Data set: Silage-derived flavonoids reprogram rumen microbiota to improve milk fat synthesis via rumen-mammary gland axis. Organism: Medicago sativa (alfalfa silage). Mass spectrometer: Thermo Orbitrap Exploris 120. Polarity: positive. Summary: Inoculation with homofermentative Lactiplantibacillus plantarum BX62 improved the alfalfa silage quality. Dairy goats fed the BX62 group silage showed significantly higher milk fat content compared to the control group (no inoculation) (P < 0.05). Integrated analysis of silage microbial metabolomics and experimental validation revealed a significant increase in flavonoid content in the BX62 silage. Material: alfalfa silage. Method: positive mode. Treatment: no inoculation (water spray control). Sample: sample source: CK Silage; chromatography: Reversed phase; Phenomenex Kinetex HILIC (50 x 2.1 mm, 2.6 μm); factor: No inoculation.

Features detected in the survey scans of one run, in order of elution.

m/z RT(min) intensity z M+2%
408.1654 2.93 2.9e6 - -
429.0949 2.93 2.9e6 1 -
322.1319 2.93 2.3e6 - -
195.1014 2.93 1.7e6 - -
345.1920 2.93 1.6e6 - -
221.0783 2.93 1.4e6 - -
322.1874 2.93 1.3e6 - -
327.1226 2.93 5.1e6 - -
350.1627 2.93 4.0e6 - -
273.1672 2.93 3.6e6 - -
348.2745 2.93 2.5e6 1 -
297.1120 2.93 2.4e6 - -
343.1175 2.93 2.3e6 - -
498.2717 2.93 1.9e6 1 -
362.1631 2.93 1.9e6 - -
309.1106 2.93 1.8e6 1 -
581.1504 2.93 1.3e6 - -
202.1800 2.93 1.3e6 - -
255.0650 2.93 1.3e6 - -
401.1574 2.94 7.0e6 1 -
382.2087 2.94 6.3e6 1 -
308.1162 2.94 5.6e6 - -
329.0535 2.94 5.4e6 1 -
331.1540 2.94 3.9e6 - -
330.0981 2.94 3.5e6 - -
199.0964 2.94 3.0e6 - -
167.0701 2.94 2.7e6 - -
366.1581 2.94 2.2e6 - -
120.0806 2.94 2.0e6 - -
380.1741 2.94 1.9e6 - -
256.1191 2.94 1.3e6 - -
270.0759 2.94 1.3e6 - -
236.1128 2.94 1.2e6 - -
355.2227 2.95 7.7e6 1 -
245.0920 2.95 7.7e6 1 -
373.2333 2.95 5.7e6 1 -
367.1976 2.95 5.6e6 1 -
625.2260 2.95 4.6e6 1 -
273.0869 2.95 4.3e6 1 -
366.0973 2.95 3.1e6 1 -
241.0683 2.95 2.8e6 - -
307.0925 2.95 2.5e6 1 -
577.2046 2.95 2.4e6 1 -
639.2055 2.95 2.2e6 1 33
159.0439 2.95 1.4e6 - -
410.2034 2.95 1.4e6 - -
308.1393 2.95 1.3e6 - -
537.2126 2.95 1.3e6 1 -
567.2203 2.95 1.2e6 - -
192.1017 2.95 6.2e6 1 -
352.1655 2.95 3.7e6 1 -
272.0916 2.95 3.6e6 1 20
247.1303 2.95 2.7e6 - -
276.0631 2.95 2.7e6 - -
459.2450 2.95 1.8e6 1 -
439.3168 2.95 1.7e6 - -
415.1493 2.95 1.3e6 - -
309.0869 2.96 4.6e6 1 -
248.1314 2.96 4.2e6 - -
379.1503 2.96 3.0e6 - -
79.0415 2.96 2.9e6 - -
412.2193 2.96 2.8e6 1 -
459.1629 2.96 2.3e6 1 23
679.2613 2.96 1.8e6 1 -
269.1728 2.96 1.4e6 - -
415.1351 2.97 5.5e6 1 -
417.1545 2.97 5.3e6 1 -
241.1045 2.97 4.8e6 - -
345.1330 2.97 4.3e6 1 -
393.1657 2.97 3.1e6 - -
348.2028 2.97 1.6e6 - -
410.1813 2.97 1.3e6 - -
219.1013 2.97 5.8e6 1 -
445.1834 2.97 2.4e6 1 -
477.1390 2.97 1.8e6 - -
364.1423 2.97 1.5e6 - -
397.2084 2.97 1.2e6 - -
323.1578 2.98 3.8e6 1 13
440.2279 2.98 1.9e6 - -
303.1218 2.98 1.8e6 - -
263.1274 2.98 1.7e6 - -
397.1259 2.98 1.6e6 - -
165.0908 2.98 1.3e6 - -
377.1707 2.98 5.4e6 1 -
301.1757 2.98 4.4e6 1 -
535.1969 2.98 1.3e6 1 -
201.1023 2.98 1.3e6 - -
195.1378 2.99 1.1e7 1 -
320.1525 2.99 9.1e6 1 -
287.1255 2.99 6.1e6 - -
245.1283 2.99 4.0e6 - -
357.1332 2.99 3.9e6 1 -
188.0704 2.99 3.2e6 - -
167.1428 2.99 3.0e6 - -
177.1272 2.99 2.1e6 - -
625.1404 2.99 2.1e6 1 -
550.2428 2.99 2.0e6 1 -
174.0548 2.99 1.5e6 - -
219.0762 2.99 1.5e6 - -
251.1025 2.99 1.5e6 - -
231.1589 3.00 9.6e6 1 -
247.1076 3.00 6.0e6 1 -
206.0810 3.00 4.8e6 1 -
214.1800 3.00 4.4e6 1 -
269.0896 3.00 2.2e6 - -
303.0887 3.00 1.8e6 - -
314.1960 3.00 1.7e6 - -
447.1285 3.00 5.4e6 1 -
445.1260 3.00 2.5e6 1 -
182.0268 3.00 2.3e6 - -
419.0971 3.00 1.9e6 - -
257.0555 3.00 1.7e6 - -
169.1221 3.00 1.7e6 - -
181.0859 3.00 1.7e6 - -
227.0913 3.00 1.5e6 - -
305.1129 3.00 1.4e6 - -
173.1323 3.01 5.6e6 1 -
223.0938 3.01 4.0e6 - -
201.1119 3.01 3.6e6 - -
344.2077 3.01 3.0e6 - -
348.2169 3.01 2.6e6 1 -
133.1010 3.01 2.4e6 - -
177.0544 3.01 2.1e6 - -
381.1768 3.01 1.6e6 - -
435.1647 3.01 1.5e6 - -
193.0858 3.01 1.5e6 - -
348.1474 3.02 5.9e6 1 -
889.2031 3.02 3.6e6 1 -
305.1494 3.02 2.2e6 - -
365.1819 3.02 2.1e6 - -
111.1167 3.02 1.8e6 - -
522.2909 3.02 1.7e6 - -
1035.2244 3.02 1.3e6 1 -
396.2242 3.02 5.6e6 1 -
322.1681 3.02 4.6e6 1 -
249.1119 3.02 3.2e6 - -
387.1437 3.02 3.2e6 1 -
431.2500 3.02 3.0e6 - -
269.1360 3.02 2.6e6 - -
188.2007 3.02 2.0e6 - -
143.1065 3.02 1.8e6 - -
201.1636 3.02 1.6e6 - -
328.1213 3.02 1.6e6 - -
643.2387 3.02 1.3e6 - -
219.1742 3.03 7.0e6 - -
311.1618 3.03 3.1e6 1 -
659.3557 3.03 3.0e6 1 -
813.2213 3.03 2.3e6 1 -
316.2117 3.03 2.1e6 - -
431.1687 3.03 1.9e6 - -
390.2134 3.03 1.8e6 - -
453.3211 3.03 1.5e6 - -
296.1486 3.03 1.5e6 - -
515.2115 3.03 1.3e6 - -
525.1604 3.04 9.7e6 1 10
393.2044 3.04 6.5e6 2 -
547.1423 3.04 5.5e6 1 -
200.2008 3.04 3.8e6 1 -
681.2770 3.04 3.4e6 1 -
216.1957 3.04 2.6e6 - -
354.2639 3.04 2.0e6 - -
322.1320 3.04 1.5e6 - -
209.1147 3.04 3.3e6 - -
285.1310 3.04 2.7e6 - -
163.1480 3.04 2.0e6 - -
149.0959 3.04 1.8e6 - -
542.2133 3.04 1.4e6 - -
346.1873 3.05 9.7e6 1 -
179.1065 3.05 8.3e6 1 -
187.1327 3.05 3.5e6 - -
443.1312 3.05 2.7e6 1 -
278.1961 3.05 1.6e6 - -
189.1273 3.06 7.7e6 1 -
277.1182 3.06 5.7e6 1 -
247.1304 3.06 4.9e6 1 -
285.1673 3.06 2.5e6 - -
363.1914 3.06 2.4e6 - -
695.2923 3.06 2.2e6 1 -
394.2096 3.06 2.1e6 - -
527.2466 3.06 2.0e6 - -
299.1003 3.06 1.8e6 - -
1005.2144 3.06 1.7e6 1 -
264.1593 3.06 1.5e6 - -
263.1850 3.06 1.3e6 - -
237.1848 3.06 6.8e6 1 -
227.1641 3.06 6.3e6 1 -
460.2730 3.06 5.9e6 1 -
283.1516 3.06 5.2e6 1 -
613.2285 3.06 3.6e6 1 -
375.1556 3.06 2.2e6 1 -
343.1290 3.06 2.2e6 - -
347.1237 3.06 1.9e6 - -
718.2523 3.06 1.8e6 1 -
466.2227 3.06 1.6e6 - -
193.1585 3.06 1.5e6 - -
775.2945 3.06 1.3e6 1 -
457.1478 3.06 1.3e6 - -
397.1387 3.06 1.3e6 - -
526.2184 3.06 1.3e6 - -
339.1779 3.07 5.9e6 1 -
